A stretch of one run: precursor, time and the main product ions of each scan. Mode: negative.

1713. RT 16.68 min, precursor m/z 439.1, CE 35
<mz_array>403.2 401.2 371.0 395.0 367.2 341.0 402.5 393.0 362.9 310.9 259.0 322.1 257.9 351.0 380.8 421.1 161.1 281.0 257.1 365.1 420.3 302.9 333.1 326.9 370.1 332.5 328.5 216.0 379.2 175.0 422.1 391.9 277.1 312.7</mz_array>
<intensity_array>1.000 0.258 0.200 0.189 0.184 0.171 0.168 0.165 0.165 0.151 0.149 0.139 0.127 0.116 0.115 0.107 0.104 0.102 0.091 0.063 0.056 0.054 0.053 0.052 0.047 0.039 0.039 0.038 0.036 0.032 0.025 0.023 0.023 0.020</intensity_array>

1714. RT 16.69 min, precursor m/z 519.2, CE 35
<mz_array>175.0 483.0 258.9 472.9 400.9 429.1 392.9 435.2 500.6 225.3 311.0 337.1 420.7 341.0 281.1 501.3</mz_array>
<intensity_array>1.000 0.353 0.120 0.083 0.083 0.070 0.043 0.041 0.040 0.037 0.037 0.033 0.032 0.030 0.029 0.027</intensity_array>

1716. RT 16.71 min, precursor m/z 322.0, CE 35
<mz_array>211.0</mz_array>
<intensity_array>1.000</intensity_array>

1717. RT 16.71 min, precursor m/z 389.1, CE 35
<mz_array>343.1 353.0 207.0 175.0 370.8 313.0 331.0 329.2 298.3 314.9 370.1 345.5 371.5 213.1 320.7 291.0</mz_array>
<intensity_array>1.000 0.134 0.073 0.061 0.057 0.049 0.049 0.032 0.032 0.028 0.026 0.022 0.022 0.021 0.021 0.021</intensity_array>

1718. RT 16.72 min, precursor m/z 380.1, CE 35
<mz_array>344.1 343.2 322.2 362.1</mz_array>
<intensity_array>1.000 0.771 0.119 0.031</intensity_array>

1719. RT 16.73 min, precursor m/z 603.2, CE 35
<mz_array>505.2 259.0 585.0 567.2 241.0 564.9 512.9 556.9 585.6 325.2 566.2</mz_array>
<intensity_array>1.000 0.770 0.096 0.096 0.092 0.076 0.071 0.052 0.045 0.030 0.027</intensity_array>

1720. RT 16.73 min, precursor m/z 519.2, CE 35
<mz_array>175.0 483.0 473.1 401.1 325.8 421.0 412.8 343.2 501.3 165.0 434.8 429.1 459.3 339.1 481.1 386.7 427.5 259.0 362.3 500.5 391.3 350.5 403.1 475.1</mz_array>
<intensity_array>1.000 0.399 0.182 0.151 0.145 0.100 0.083 0.069 0.062 0.061 0.057 0.055 0.053 0.045 0.037 0.035 0.035 0.033 0.030 0.029 0.027 0.025 0.025 0.023</intensity_array>

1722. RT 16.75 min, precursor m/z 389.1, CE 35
<mz_array>343.2 353.0 175.1 371.1 370.3 359.3 277.2 315.1 350.9 331.0</mz_array>
<intensity_array>1.000 0.135 0.079 0.048 0.032 0.032 0.030 0.029 0.021 0.020</intensity_array>

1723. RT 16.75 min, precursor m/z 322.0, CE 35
<mz_array>211.0</mz_array>
<intensity_array>1.000</intensity_array>

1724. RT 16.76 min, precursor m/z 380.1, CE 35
<mz_array>344.2 343.2 322.1 362.1</mz_array>
<intensity_array>1.000 0.337 0.118 0.023</intensity_array>

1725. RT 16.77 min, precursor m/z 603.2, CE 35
<mz_array>505.2 259.0 513.1 585.2 565.3 241.0 567.3 557.0 566.5 199.1 420.8 225.4</mz_array>
<intensity_array>1.000 0.767 0.123 0.106 0.073 0.059 0.055 0.045 0.040 0.034 0.026 0.024</intensity_array>

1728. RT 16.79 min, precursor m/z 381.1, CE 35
<mz_array>343.1 344.2 345.2</mz_array>
<intensity_array>1.000 0.163 0.092</intensity_array>

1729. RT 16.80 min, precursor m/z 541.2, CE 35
<mz_array>505.3 197.0</mz_array>
<intensity_array>1.000 0.038</intensity_array>

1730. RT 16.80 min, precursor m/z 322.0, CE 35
<mz_array>211.0</mz_array>
<intensity_array>1.000</intensity_array>

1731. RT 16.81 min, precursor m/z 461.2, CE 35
<mz_array>343.2 425.0 443.1 422.9 414.9 426.6 393.1 357.2 349.1 377.2 342.2 363.0 387.6 370.9 314.8 403.2 402.4 441.2 331.2 373.2 417.1 358.9 390.9 228.3 334.9 401.3 281.1 394.3 312.7 368.2 416.1</mz_array>
<intensity_array>1.000 0.645 0.475 0.181 0.168 0.142 0.123 0.122 0.113 0.102 0.092 0.092 0.088 0.080 0.069 0.067 0.064 0.047 0.044 0.043 0.042 0.039 0.037 0.035 0.035 0.034 0.033 0.032 0.031 0.024 0.022</intensity_array>

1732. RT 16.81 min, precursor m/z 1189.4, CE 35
<mz_array>1153.5</mz_array>
<intensity_array>1.000</intensity_array>

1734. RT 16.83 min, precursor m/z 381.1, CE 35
<mz_array>343.2 344.2 345.2</mz_array>
<intensity_array>1.000 0.273 0.091</intensity_array>

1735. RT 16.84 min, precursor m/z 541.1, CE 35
<mz_array>505.2 196.9</mz_array>
<intensity_array>1.000 0.039</intensity_array>

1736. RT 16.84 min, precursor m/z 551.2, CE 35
<mz_array>505.3 515.1 461.1 369.1 207.0</mz_array>
<intensity_array>1.000 0.080 0.061 0.039 0.033</intensity_array>

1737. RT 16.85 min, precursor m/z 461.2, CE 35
<mz_array>343.2 425.1 443.2 442.5 354.0 386.9 357.1 281.0 423.0 348.1 370.7 325.2 415.1 207.1 384.9 279.0 444.3 188.1 403.3 310.2 376.7 267.0 430.1 416.1 374.4 426.0 339.1 347.2 225.0 322.1</mz_array>
<intensity_array>1.000 0.553 0.284 0.205 0.124 0.108 0.088 0.082 0.078 0.074 0.072 0.067 0.066 0.056 0.054 0.053 0.049 0.049 0.049 0.044 0.034 0.031 0.030 0.029 0.026 0.025 0.025 0.024 0.022 0.021</intensity_array>

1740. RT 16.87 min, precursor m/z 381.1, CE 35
<mz_array>343.2 344.2 345.2</mz_array>
<intensity_array>1.000 0.218 0.098</intensity_array>

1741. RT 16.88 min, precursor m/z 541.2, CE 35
<mz_array>505.2 197.0</mz_array>
<intensity_array>1.000 0.040</intensity_array>

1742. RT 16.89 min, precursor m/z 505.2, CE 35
<mz_array>459.1 325.2 221.1 179.0 161.0 263.1 280.9 343.3 468.9 376.9 449.2 415.1 143.1 487.2 389.5 466.9 421.0 442.0 397.0 473.3 461.2 437.3 469.8 373.0</mz_array>
<intensity_array>1.000 0.434 0.279 0.255 0.235 0.202 0.184 0.173 0.131 0.084 0.053 0.050 0.048 0.043 0.037 0.036 0.035 0.032 0.028 0.027 0.025 0.023 0.022 0.021</intensity_array>

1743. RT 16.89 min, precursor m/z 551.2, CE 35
<mz_array>505.3 515.1 369.2 532.7 513.1 206.9 461.2 371.1</mz_array>
<intensity_array>1.000 0.053 0.036 0.029 0.028 0.025 0.022 0.021</intensity_array>

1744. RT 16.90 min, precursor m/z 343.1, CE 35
<mz_array>178.9 180.0 143.0 161.0 118.9 131.0 113.0 161.9 175.1 125.1 119.9 163.0 144.0 181.1 226.1 100.8 283.9 114.1 148.9 282.9 308.2</mz_array>
<intensity_array>1.000 0.352 0.198 0.157 0.146 0.138 0.121 0.078 0.071 0.065 0.056 0.055 0.054 0.048 0.041 0.041 0.036 0.030 0.029 0.028 0.027</intensity_array>

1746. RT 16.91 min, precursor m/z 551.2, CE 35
<mz_array>505.2 461.0 515.1 533.0 505.8 433.2</mz_array>
<intensity_array>1.000 0.055 0.029 0.026 0.024 0.023</intensity_array>

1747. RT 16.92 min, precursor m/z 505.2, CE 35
<mz_array>459.1 221.1 325.1 160.9 179.1 281.1 262.8 468.8 343.2 467.2 405.2 377.0 382.9 445.2 291.3 397.0 312.7</mz_array>
<intensity_array>1.000 0.407 0.358 0.308 0.225 0.150 0.115 0.073 0.073 0.056 0.036 0.031 0.025 0.025 0.023 0.020 0.020</intensity_array>

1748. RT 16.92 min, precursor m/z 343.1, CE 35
<mz_array>179.0 179.9 143.0 161.0 113.0 119.0 144.0 131.0 113.9 100.9 175.1 162.0 119.9 283.1 325.9 181.1 163.2 132.1 169.9 259.0</mz_array>
<intensity_array>1.000 0.313 0.195 0.148 0.146 0.146 0.110 0.069 0.052 0.050 0.049 0.048 0.041 0.032 0.029 0.028 0.027 0.027 0.024 0.023</intensity_array>

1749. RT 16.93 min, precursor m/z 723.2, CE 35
<mz_array>379.0 685.1 605.0 673.5 704.9 687.0 633.0 576.3 656.9 381.1 259.1 377.9 641.0 586.9 603.2 677.3 594.9 592.3 663.4 497.5 505.0 624.9 638.1 585.3 373.4 593.4 319.4</mz_array>
<intensity_array>1.000 0.562 0.514 0.282 0.180 0.173 0.172 0.165 0.155 0.140 0.129 0.112 0.104 0.097 0.093 0.062 0.061 0.059 0.056 0.051 0.049 0.046 0.039 0.039 0.029 0.027 0.023</intensity_array>

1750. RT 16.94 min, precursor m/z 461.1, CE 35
<mz_array>343.1 425.1 443.1 371.0 377.0 400.9 392.9 395.0 155.0 403.0 417.5 283.1 426.0 204.3 353.3 442.2 401.9 348.8 259.3 423.6 319.1 344.1 415.1 258.6 325.0 278.8 394.2 175.0 332.8 198.9 357.3 387.0 326.4 266.9</mz_array>
<intensity_array>1.000 0.839 0.531 0.440 0.255 0.212 0.197 0.130 0.109 0.094 0.082 0.081 0.077 0.077 0.073 0.060 0.057 0.056 0.056 0.054 0.054 0.052 0.050 0.050 0.050 0.046 0.038 0.032 0.032 0.031 0.029 0.028 0.025 0.024</intensity_array>

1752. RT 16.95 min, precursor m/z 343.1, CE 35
<mz_array>178.9 180.0 118.9 112.9 143.0 161.0 130.9 175.1 100.9 162.0 144.1 113.9 283.7 149.0 326.2 282.9 101.9 124.9 163.0 182.0 181.1 211.0 226.2</mz_array>
<intensity_array>1.000 0.425 0.203 0.179 0.163 0.152 0.085 0.084 0.075 0.069 0.058 0.043 0.041 0.038 0.034 0.034 0.032 0.025 0.024 0.024 0.023 0.021 0.021</intensity_array>

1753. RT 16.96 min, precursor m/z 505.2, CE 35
<mz_array>459.1 325.2 221.1 161.0 178.9 343.3 280.9 469.0 262.9 379.1 322.4 323.1 449.0 437.7 487.1 421.3 467.1 341.3 339.2 485.1 403.8 377.0</mz_array>
<intensity_array>1.000 0.471 0.343 0.292 0.257 0.171 0.142 0.113 0.092 0.058 0.054 0.045 0.036 0.033 0.030 0.029 0.029 0.027 0.027 0.023 0.021 0.021</intensity_array>

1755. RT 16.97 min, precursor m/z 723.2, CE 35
<mz_array>677.1 595.3 671.1 335.2 379.1 685.3</mz_array>
<intensity_array>1.000 0.367 0.320 0.198 0.159 0.123</intensity_array>

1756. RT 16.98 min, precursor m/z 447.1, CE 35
<mz_array>401.2 411.2 409.0 428.5 285.1 319.3 343.3</mz_array>
<intensity_array>1.000 0.085 0.058 0.056 0.055 0.040 0.031</intensity_array>

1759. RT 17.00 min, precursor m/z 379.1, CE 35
<mz_array>343.2</mz_array>
<intensity_array>1.000</intensity_array>

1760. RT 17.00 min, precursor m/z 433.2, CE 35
<mz_array>343.1 397.1</mz_array>
<intensity_array>1.000 0.073</intensity_array>

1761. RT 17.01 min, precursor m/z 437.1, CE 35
<mz_array>401.1 255.0 369.1 339.2 419.3 347.2 398.8 308.8 259.3 341.2 346.4 368.2 379.0 257.0 407.1 301.0 303.2 352.9 305.1 371.2 325.2 405.0 273.1 264.3 418.6 282.8 391.7 363.0 394.2 224.9 281.0 229.2 229.9 256.3 208.5 318.1</mz_array>
<intensity_array>1.000 0.239 0.224 0.219 0.216 0.137 0.136 0.121 0.114 0.107 0.104 0.101 0.093 0.091 0.076 0.075 0.064 0.063 0.062 0.061 0.054 0.051 0.044 0.040 0.040 0.036 0.035 0.033 0.031 0.031 0.031 0.030 0.028 0.028 0.027 0.023</intensity_array>

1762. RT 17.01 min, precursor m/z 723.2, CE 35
<mz_array>379.1 676.7 216.9 666.1 687.1 633.0 677.4 655.9 587.0 608.3 685.0 632.3 655.1 376.7 302.7 361.1 658.7 259.1 516.1 560.2 462.9</mz_array>
<intensity_array>1.000 0.312 0.308 0.307 0.266 0.251 0.168 0.165 0.162 0.138 0.136 0.126 0.103 0.093 0.086 0.086 0.050 0.046 0.040 0.033 0.030</intensity_array>

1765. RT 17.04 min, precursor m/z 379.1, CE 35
<mz_array>343.2</mz_array>
<intensity_array>1.000</intensity_array>

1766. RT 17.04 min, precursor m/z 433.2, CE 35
<mz_array>343.1 397.1</mz_array>
<intensity_array>1.000 0.036</intensity_array>

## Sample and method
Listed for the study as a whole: food metagenome, blank sample
Mass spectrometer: LTQ-FT (Thermo Fisher Scientific)
Run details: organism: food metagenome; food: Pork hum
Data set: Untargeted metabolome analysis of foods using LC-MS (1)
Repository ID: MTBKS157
